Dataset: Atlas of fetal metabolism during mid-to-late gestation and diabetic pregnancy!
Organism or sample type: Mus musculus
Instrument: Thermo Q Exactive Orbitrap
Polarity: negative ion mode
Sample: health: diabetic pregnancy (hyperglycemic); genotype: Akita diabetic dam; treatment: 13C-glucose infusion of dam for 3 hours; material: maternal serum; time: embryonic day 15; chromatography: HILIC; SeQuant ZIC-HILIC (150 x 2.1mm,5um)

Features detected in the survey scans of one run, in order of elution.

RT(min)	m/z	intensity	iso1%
13.39	270.975	1.3e4	-
13.45	280.902	3.0e4	-
13.45	288.986	2.2e4	-
13.45	398.871	1.9e4	-
13.45	260.917	1.2e4	-
13.51	336.897	6.4e4	23
13.51	358.879	2.9e4	-
13.51	277.930	2.0e4	-
13.51	234.982	1.4e4	-
13.51	214.938	1.4e4	-
13.51	307.994	1.3e4	-
13.51	300.909	1.2e4	-
13.62	183.027	8.3e4	-
13.62	167.056	5.2e4	-
13.62	297.916	3.2e4	-
13.68	182.986	6.7e4	-
13.68	136.960	3.6e4	-
13.68	182.981	1.9e4	-
13.74	184.935	2.2e4	-
13.80	118.941	7.9e4	-
13.80	282.854	7.2e4	-
13.80	378.841	2.7e4	-
13.80	471.959	1.9e4	-
13.80	342.863	1.8e4	-
13.80	240.895	1.8e4	-
13.80	298.828	1.4e4	-
13.80	402.812	1.2e4	-
13.86	260.873	2.3e5	-
13.86	398.822	1.0e5	-
13.86	358.836	3.6e4	-
13.86	272.882	2.8e4	-
13.86	358.849	2.6e4	-
13.86	198.907	2.2e4	-
13.86	380.831	2.0e4	-
13.86	335.901	2.0e4	-
13.86	322.847	2.0e4	-
13.86	276.846	1.8e4	-
13.86	442.786	1.5e4	-
13.86	280.859	1.4e4	-
13.86	209.892	1.4e4	-
13.86	400.823	1.3e4	-
13.92	94.991	2.4e5	-
13.92	182.896	7.6e4	-
13.92	420.804	2.8e4	-
13.92	291.082	2.1e4	-
13.92	234.912	1.4e4	-
13.97	252.923	3.4e4	-
13.97	438.802	1.4e4	-
13.97	269.871	1.2e4	-
14.03	340.838	2.1e5	-
14.03	158.924	1.7e5	-
14.03	362.820	6.6e4	-
14.03	182.992	6.0e4	-
14.03	270.007	3.0e4	-
14.03	384.802	2.1e4	-
14.03	356.813	2.0e4	-
14.03	438.815	1.9e4	-
14.03	320.861	1.9e4	-
14.03	286.012	1.9e4	-
14.03	551.926	1.7e4	-
14.03	178.914	1.5e4	-
14.03	360.825	1.4e4	-
14.03	190.989	1.3e4	-
14.03	378.794	1.2e4	-
14.03	460.797	1.2e4	-
14.09	182.935	9.5e4	-
14.09	182.987	7.9e4	-
14.09	196.927	3.0e4	-
14.09	411.088	1.9e4	-
14.09	94.969	1.9e4	-
14.09	484.877	1.6e4	-
14.09	510.873	1.1e4	-
14.15	183.030	7.2e4	-
14.15	185.028	2.4e4	-
14.15	343.062	1.5e4	-
14.21	182.898	7.3e4	-
14.21	236.920	1.7e4	-
14.27	478.789	1.3e4	-
14.33	174.916	1.7e4	-
14.38	250.036	7.5e4	-
14.45	118.950	5.9e4	-
14.45	136.948	1.5e4	-
14.45	234.925	1.2e4	-
14.51	311.167	2.5e4	-
14.51	156.947	1.3e4	-
14.56	134.959	1.5e4	-
14.56	158.974	1.2e4	-
14.56	122.031	1.2e4	-
14.62	194.939	3.4e4	-
14.62	330.912	1.5e4	-
14.62	268.070	1.3e4	-
14.68	105.934	1.1e4	-
14.74	408.888	1.8e4	-
14.74	232.948	1.3e4	-
14.86	329.029	9.6e4	-
14.86	313.052	7.9e4	-
14.86	343.993	5.1e4	-
14.86	95.003	1.6e4	-
14.86	388.890	1.5e4	-
14.92	183.027	7.3e4	-
14.92	416.831	1.9e4	-
14.92	270.892	1.6e4	-
14.92	492.860	1.2e4	-
14.97	329.923	3.8e4	-
14.97	310.901	1.3e4	-
15.04	74.992	3.0e4	-
15.04	430.872	2.1e4	-
15.04	325.183	1.9e4	-
15.04	393.861	1.5e4	-
15.10	182.937	8.1e4	-
15.10	414.843	4.7e4	-
15.10	215.046	1.4e4	-
15.10	456.824	1.1e4	-
15.15	328.924	2.5e5	-
15.15	172.969	2.2e5	-
15.15	406.900	1.5e5	22
15.15	182.896	8.7e4	-
15.15	154.946	7.6e4	-
15.15	173.956	6.4e4	-
15.15	232.923	6.0e4	-
15.15	332.895	5.8e4	-
15.15	174.953	4.0e4	-
15.15	184.892	2.9e4	-
15.15	182.979	2.8e4	-
15.15	330.920	2.3e4	-
15.15	94.954	2.0e4	-
15.15	370.850	1.8e4	-
15.15	198.948	1.5e4	-
15.15	330.858	1.4e4	-
15.15	372.875	1.3e4	-
15.15	292.915	1.3e4	-
15.21	182.954	7.3e4	-
15.21	498.825	1.8e4	-
15.27	250.947	2.7e5	-
15.27	170.995	6.4e4	-
15.27	176.940	2.6e4	-
15.27	315.884	2.3e4	-
15.27	252.943	2.2e4	-
15.27	154.971	2.2e4	-
15.27	232.936	1.3e4	-
15.27	372.913	1.3e4	-
15.27	297.152	1.1e4	-
15.33	392.862	6.1e4	-
15.33	235.952	3.0e4	-
15.33	251.946	2.9e4	-
15.33	255.917	2.1e4	-
15.33	354.902	1.5e4	-
15.39	182.988	7.2e4	-
15.39	114.950	2.2e4	-
15.39	256.915	1.4e4	-
15.39	316.881	1.3e4	-
15.39	415.843	1.3e4	-
15.39	173.969	1.2e4	-
15.44	314.885	1.4e5	-
15.44	206.045	9.1e4	-
15.44	154.958	5.3e4	-
15.44	184.931	2.8e4	-
15.44	182.996	2.3e4	-
15.44	94.969	2.2e4	-
15.51	336.867	4.8e4	-
15.51	436.824	1.9e4	-
15.51	156.953	1.7e4	-
15.51	234.931	1.4e4	-
15.51	276.925	1.2e4	-
15.56	354.877	9.0e4	-
15.56	254.930	1.2e4	-
15.62	183.027	8.1e4	-
15.62	94.982	1.3e4	-
15.68	254.918	1.8e5	-
15.68	276.900	3.1e4	-
15.68	194.963	1.3e4	-
15.68	392.833	1.3e4	-
15.80	158.942	7.5e4	-
15.80	272.018	3.0e4	-
15.80	356.865	1.4e4	-
15.80	420.850	1.4e4	-
15.86	183.028	8.2e4	-
15.86	312.010	6.1e4	-
15.86	94.976	1.2e4	-
15.92	520.807	2.4e4	-
15.92	95.004	1.9e4	-
15.92	316.043	1.4e4	-
15.92	156.950	1.3e4	-
15.92	182.982	1.2e4	-
15.92	260.879	1.1e4	-
15.98	94.991	4.7e5	-
15.98	376.859	6.1e4	19
15.98	342.871	3.0e4	-
15.98	288.895	2.8e4	-
15.98	200.941	2.5e4	-
15.98	290.887	1.9e4	-
15.98	240.889	1.8e4	-
15.98	542.788	1.5e4	-
15.98	280.881	1.5e4	-
15.98	220.886	1.3e4	-
15.98	498.796	1.2e4	-
15.98	312.882	1.2e4	-
16.04	204.912	2.0e5	-
16.04	194.951	1.3e5	-
16.04	224.914	8.4e4	-
